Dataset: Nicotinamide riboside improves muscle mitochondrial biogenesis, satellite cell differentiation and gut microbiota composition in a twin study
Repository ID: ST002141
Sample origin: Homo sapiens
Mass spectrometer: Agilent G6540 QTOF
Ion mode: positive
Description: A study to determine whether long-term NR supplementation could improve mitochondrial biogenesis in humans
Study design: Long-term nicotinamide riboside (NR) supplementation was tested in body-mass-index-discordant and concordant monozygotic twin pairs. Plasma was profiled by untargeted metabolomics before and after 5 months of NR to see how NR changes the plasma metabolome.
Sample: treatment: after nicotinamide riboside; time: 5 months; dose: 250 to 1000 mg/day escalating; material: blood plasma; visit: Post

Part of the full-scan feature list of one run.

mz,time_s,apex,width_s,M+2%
239.147,249,8.2e2,7,-
337.140,249,6.6e2,6,-
127.086,249,4.4e2,21,-
100.112,249,4.1e2,5,-
333.300,249,7.8e2,7,-
336.315,249,7.7e2,21,-
210.160,249,5.0e2,8,-
139.051,249,4.9e2,12,-
184.137,249,4.5e2,4,-
169.132,249,4.3e2,15,-
679.512,250,1.1e3,15,-
251.186,250,6.2e2,9,-
146.093,250,5.9e2,4,-
365.344,250,4.6e2,24,-
358.093,250,4.6e2,17,-
378.327,250,6.4e2,12,-
175.072,251,1.5e3,4,-
175.145,251,8.5e2,5,-
62.060,251,7.4e2,4,-
382.380,251,5.9e2,4,-
222.113,251,4.6e2,7,-
372.275,251,4.4e2,24,-
111.092,252,7.6e2,23,-
237.169,252,6.2e2,24,-
615.486,252,4.8e2,27,-
142.122,252,4.5e2,9,-
223.154,252,3.9e2,12,-
84.081,252,1.1e3,5,-
174.125,252,7.9e2,9,-
375.099,252,7.8e2,4,-
428.381,252,4.1e2,9,-
153.138,253,5.1e2,29,-
319.284,253,4.5e2,7,-
585.477,253,4.5e2,29,-
59.060,253,4.2e2,13,-
828.531,254,1.0e3,4,-
477.105,254,8.3e2,3,-
520.338,254,5.4e2,4,-
131.049,254,2.2e3,4,-
246.108,254,1.1e3,5,-
126.066,254,8.6e2,4,-
210.050,254,7.9e2,4,-
565.562,254,7.8e2,9,-
243.207,254,7.8e2,16,-
276.197,254,6.9e2,23,-
122.054,254,6.7e2,6,-
496.341,254,6.5e2,14,-
226.023,254,6.1e2,5,-
258.109,255,1.8e3,4,-
103.054,255,7.7e2,4,-
541.452,255,5.2e2,9,-
142.097,255,5.1e2,9,-
162.124,255,4.7e2,8,-
458.186,255,4.6e2,6,-
266.107,255,4.6e2,6,-
347.314,255,4.3e2,5,-
212.145,255,1.1e3,10,-
114.065,255,1.0e3,7,-
283.176,255,4.4e2,9,-
181.170,255,4.3e2,4,-
141.102,256,5.5e2,9,-
312.231,256,5.4e2,8,-
208.134,256,5.2e2,18,-
280.237,256,4.0e2,7,-
223.150,256,3.8e2,6,-
199.130,257,7.9e2,19,-
156.113,257,7.4e2,35,-
333.299,257,6.0e2,17,-
213.196,257,5.1e2,15,-
257.222,257,4.1e2,21,-
114.056,257,1.2e3,35,-
428.337,257,7.5e2,22,-
193.143,257,6.9e2,32,-
243.133,257,6.3e2,13,-
309.227,257,6.1e2,18,-
688.525,257,3.9e2,10,-
244.191,258,1.1e3,20,-
469.438,258,5.4e2,5,-
308.118,258,5.1e2,8,-
192.138,258,2.0e3,42,-
394.164,258,8.3e2,7,-
266.223,258,7.7e2,11,-
435.180,258,7.0e2,9,-
142.099,258,6.2e2,6,-
80.947,258,5.5e2,11,-
155.117,258,5.4e2,3,-
223.155,258,5.3e2,6,-
364.142,258,5.1e2,10,-
386.124,258,4.4e2,10,-
223.217,258,4.2e2,21,-
337.143,259,2.0e3,6,-
172.097,259,1.9e3,4,-
312.156,259,1.2e3,4,-
143.117,259,1.1e3,4,-
794.548,259,1.0e3,6,-
154.086,259,6.5e2,3,-
495.231,259,6.1e2,4,-
408.180,260,8.9e2,7,-
203.063,260,6.5e2,17,-
227.175,260,1.2e3,22,-
196.024,260,8.4e2,11,-
199.180,260,4.0e2,7,-
170.061,261,2.0e3,4,-
115.054,261,1.7e3,3,-
688.171,261,1.2e3,2,-
375.099,261,1.1e3,6,-
702.166,261,9.8e2,2,-
398.217,261,7.0e2,3,-
249.062,261,2.3e3,4,-
192.066,261,2.2e3,3,-
142.065,261,2.1e3,4,-
117.058,261,1.4e3,4,-
249.134,261,1.4e3,4,-
218.093,261,9.2e2,3,-
265.035,261,9.1e2,4,-
157.076,261,8.5e2,2,-
666.190,261,8.4e2,2,-
133.084,261,7.9e2,2,-
475.133,261,7.0e2,3,-
402.098,261,6.8e2,5,-
541.232,261,6.8e2,4,-
520.058,261,5.9e2,4,-
598.253,261,5.1e2,4,-
704.154,261,4.6e2,2,-
568.233,261,4.4e2,4,-
499.079,261,4.0e2,2,-
473.135,261,4.0e2,5,-
198.160,261,3.9e2,7,-
224.095,261,3.8e2,4,-
210.159,262,8.8e2,8,-
432.118,262,8.3e2,3,-
867.543,262,6.8e2,4,-
430.162,262,6.3e2,7,-
170.128,262,6.1e2,18,-
136.074,262,5.0e2,4,-
343.296,262,5.0e2,7,-
446.134,262,4.6e2,8,-
457.159,262,4.5e2,10,-
115.086,263,1.7e3,4,-
171.150,263,5.5e2,13,-
290.285,263,4.5e2,13,-
181.133,263,4.5e2,13,-
90.935,263,4.2e2,9,-
528.194,263,4.0e2,6,-
228.196,263,2.3e3,34,-
89.059,263,7.7e2,4,-
72.080,263,6.8e2,4,-
131.163,263,6.5e2,6,-
350.291,263,4.0e2,7,-
359.125,264,9.0e2,14,-
708.504,264,4.0e2,4,-
659.513,265,4.9e2,11,-
372.275,265,4.6e2,8,-
162.126,265,4.6e2,6,-
116.071,265,4.0e2,4,-
325.204,265,4.8e2,5,-
181.169,265,4.5e2,17,-
391.339,266,5.6e2,9,-
295.214,266,5.0e2,13,-
333.296,266,4.4e2,6,-
122.054,267,5.1e2,20,-
103.955,268,1.7e3,41,-
158.153,268,5.3e2,8,-
141.102,268,5.1e2,5,-
210.161,268,7.6e2,9,-
394.163,268,5.8e2,13,-
155.117,268,5.0e2,18,-
195.185,268,4.8e2,23,-
145.985,268,4.5e2,21,-
322.283,269,7.0e2,10,-
435.320,269,4.6e2,7,-
263.139,269,1.7e3,2,-
59.060,269,4.6e2,13,-
146.080,270,1.3e3,3,-
469.394,270,6.0e2,26,-
289.292,270,5.7e2,12,-
428.384,270,5.6e2,9,-
173.078,270,3.9e2,7,-
202.119,271,2.0e3,4,-
102.092,271,6.8e2,3,-
145.101,271,6.3e2,5,-
381.341,271,4.8e2,32,-
311.313,271,7.7e2,15,-
142.097,271,7.3e2,4,-
336.312,271,6.9e2,6,-
266.222,271,6.3e2,8,-
282.277,271,5.1e2,20,-
541.449,271,4.2e2,16,-
241.156,271,4.2e2,4,-
384.347,272,1.2e3,7,-
168.123,272,8.6e2,10,-
795.552,272,6.1e2,3,-
69.069,272,5.4e2,4,-
392.287,272,5.3e2,32,-
430.163,272,5.1e2,9,-
351.330,272,4.4e2,9,-
347.313,272,4.1e2,6,-
223.154,272,4.8e2,16,-
644.400,273,1.4e3,2,-
794.546,273,7.3e2,5,-
257.224,273,5.9e2,4,-
469.435,273,5.5e2,3,-
565.565,273,4.8e2,15,-
222.113,274,7.1e2,8,-
208.133,274,6.4e2,18,-
644.493,274,5.6e2,24,-
209.138,274,5.1e2,9,-
212.146,274,8.4e2,13,-
111.055,274,4.7e2,14,-
391.284,275,1.6e3,14,-
105.954,275,1.2e3,9,-
229.198,275,5.8e2,8,-
196.126,275,4.8e2,6,-
115.060,275,4.0e2,7,-
153.101,275,3.9e2,6,-
114.065,276,7.1e2,6,-
336.312,276,6.1e2,5,-
333.300,276,5.7e2,8,-
453.398,276,5.3e2,13,-
251.187,276,5.0e2,12,-
428.381,276,5.8e2,8,-
196.023,276,4.7e2,9,-
111.093,276,4.3e2,5,-
453.342,276,3.9e2,7,-
202.144,277,1.5e3,3,-
226.159,277,8.1e2,9,-
174.124,277,6.9e2,5,-
256.175,277,5.7e2,7,-
658.510,277,5.5e2,12,-
409.374,277,4.7e2,7,-
325.200,277,4.6e2,9,-
385.352,277,3.9e2,10,-
237.232,277,6.8e2,37,-
288.228,277,3.9e2,11,-
158.068,278,2.2e3,9,-
142.096,278,7.3e2,4,-
109.076,278,6.0e2,3,-
130.050,278,5.9e2,5,-
203.062,278,5.5e2,6,-
243.207,278,5.3e2,5,-
391.343,278,4.9e2,5,-
537.535,279,8.4e2,7,-
199.131,279,6.5e2,5,-
272.234,279,6.3e2,7,-
224.128,279,1.3e3,15,-
382.379,279,1.1e3,7,-
175.144,279,9.3e2,5,-
435.321,279,4.4e2,5,-
381.344,279,4.3e2,7,-
440.384,279,3.9e2,7,-
148.096,280,1.1e3,2,-
180.049,280,1.0e3,11,-
708.496,280,5.7e2,20,-
80.947,280,1.2e3,6,-
413.267,280,8.3e2,3,-
250.176,281,7.7e2,3,-
215.125,281,6.3e2,3,-
429.317,282,8.4e2,8,-
1213.263,282,6.3e2,8,-
1077.290,282,6.2e2,6,-
1587.694,282,6.0e2,9,-
1485.214,282,5.2e2,8,-
907.322,282,5.0e2,9,-
406.326,282,4.4e2,3,-
1417.235,282,4.2e2,5,-
840.838,282,3.9e2,9,-
304.101,283,1.4e3,4,-
487.361,283,8.7e2,8,-
457.348,283,5.9e2,10,-
531.386,283,5.4e2,6,-
1553.196,283,5.2e2,5,-
473.342,283,4.7e2,11,-
1417.720,283,4.5e2,6,-
804.842,283,7.8e2,10,-
1179.274,283,5.1e2,9,-
54.924,283,5.1e2,7,-
1044.794,283,5.0e2,6,-
517.368,283,3.9e2,6,-
355.281,284,8.4e2,11,-
736.854,284,7.2e2,7,-
400.310,284,4.8e2,6,-
1519.706,285,7.3e2,7,-
1009.302,285,4.9e2,8,-
941.317,285,4.3e2,7,-
1450.718,285,2.3e3,9,-
1315.248,285,7.4e2,9,-
106.046,285,5.8e2,5,-
975.309,285,5.8e2,8,-
261.128,285,4.5e2,6,-
140.068,286,1.8e3,11,-
443.333,286,1.2e3,10,-
413.322,286,7.6e2,7,-
385.291,286,6.5e2,10,-
1145.276,286,5.6e2,10,-
1247.261,286,5.3e2,9,-
399.308,287,1.2e3,9,-
1076.791,287,1.2e3,9,-
872.829,287,9.8e2,9,-
1383.230,287,7.5e2,6,-
1043.298,287,6.6e2,8,-
1349.242,287,6.2e2,8,-
1519.220,287,5.4e2,5,-
273.166,287,4.6e2,3,-
65.605,287,4.5e2,6,-
245.137,287,4.1e2,8,-
1518.706,287,2.2e3,9,-
1348.738,287,1.4e3,8,-
1212.763,287,1.3e3,9,-
1144.779,287,1.3e3,9,-
1008.802,287,1.2e3,9,-
1280.750,287,1.1e3,9,-
1451.721,287,1.0e3,9,-
217.105,287,1.0e3,14,-
1416.724,287,1.0e3,9,-
1552.699,287,9.7e2,9,-
1484.715,287,8.9e2,9,-
940.816,287,8.9e2,10,-
1281.253,287,7.1e2,8,-
369.295,287,6.3e2,10,-
1519.193,287,5.4e2,9,-
408.363,287,5.1e2,4,-
259.150,288,5.5e2,10,-
215.127,288,5.4e2,4,-
1553.213,288,5.3e2,3,-
1111.289,288,5.2e2,9,-
1587.193,288,5.2e2,7,-
369.299,288,4.6e2,10,-
261.133,288,4.1e2,4,-
250.176,288,5.9e2,6,-
636.879,288,4.4e2,10,-
103.955,289,1.5e3,14,-
1236.733,289,5.0e2,9,-
873.334,289,4.5e2,7,-
125.032,290,6.6e2,10,-
948.813,290,6.0e2,7,-
1440.692,290,5.5e2,5,-
559.516,290,5.4e2,17,-
1084.797,290,4.5e2,4,-
1152.770,290,4.3e2,7,-
880.829,290,4.2e2,8,-
1288.745,290,4.1e2,4,-
173.079,290,1.7e3,13,-
360.324,290,8.7e2,13,-
1032.771,291,6.5e2,10,-
1100.756,291,6.4e2,4,-
1304.720,291,5.6e2,6,-
830.809,291,5.0e2,7,-
744.851,291,4.9e2,8,-
331.208,291,4.2e2,5,-
255.098,291,9.9e2,3,-
126.103,291,9.5e2,6,-
964.787,291,7.9e2,9,-
1168.742,291,5.8e2,7,-
225.131,291,4.7e2,5,-
541.452,291,4.6e2,7,-
1372.718,291,4.6e2,5,-
469.392,292,7.0e2,5,-
626.845,292,4.1e2,10,-
608.877,293,1.2e3,9,-
896.798,293,7.3e2,12,-
450.318,293,4.3e2,18,-
59.060,293,4.1e2,10,-
194.022,293,1.7e3,2,-
182.079,293,1.4e3,3,-
133.032,293,1.3e3,3,-
465.973,293,9.1e2,2,-
533.958,293,9.0e2,3,-
364.342,293,7.9e2,16,-
601.948,293,7.9e2,2,-
600.468,293,7.0e2,40,-
540.890,293,6.8e2,10,-
669.935,293,6.7e2,2,-
584.474,293,6.5e2,13,-
265.116,293,4.4e2,9,-
737.922,293,4.3e2,2,-
694.834,293,4.3e2,9,-
329.997,294,1.3e3,3,-
380.337,294,1.1e3,45,-
138.055,294,7.7e2,6,-
685.437,294,6.0e2,10,-
472.900,294,4.7e2,9,-
512.415,294,1.3e3,35,-
250.178,294,1.1e3,21,-
760.823,294,1.1e3,11,-
218.920,294,8.6e2,5,-
352.900,294,8.6e2,7,-
239.149,294,7.9e2,12,-
308.294,294,7.2e2,7,-
488.872,295,1.2e3,12,-
144.102,295,1.0e3,4,-
624.847,295,9.7e2,10,-
208.134,295,5.6e2,6,-
692.834,296,1.1e3,12,-
228.195,296,8.6e2,9,-
243.287,296,5.8e2,4,-
558.855,296,5.2e2,9,-
237.232,296,4.7e2,8,-
312.327,296,4.7e2,5,-
209.137,296,4.3e2,9,-
762.816,296,4.2e2,6,-
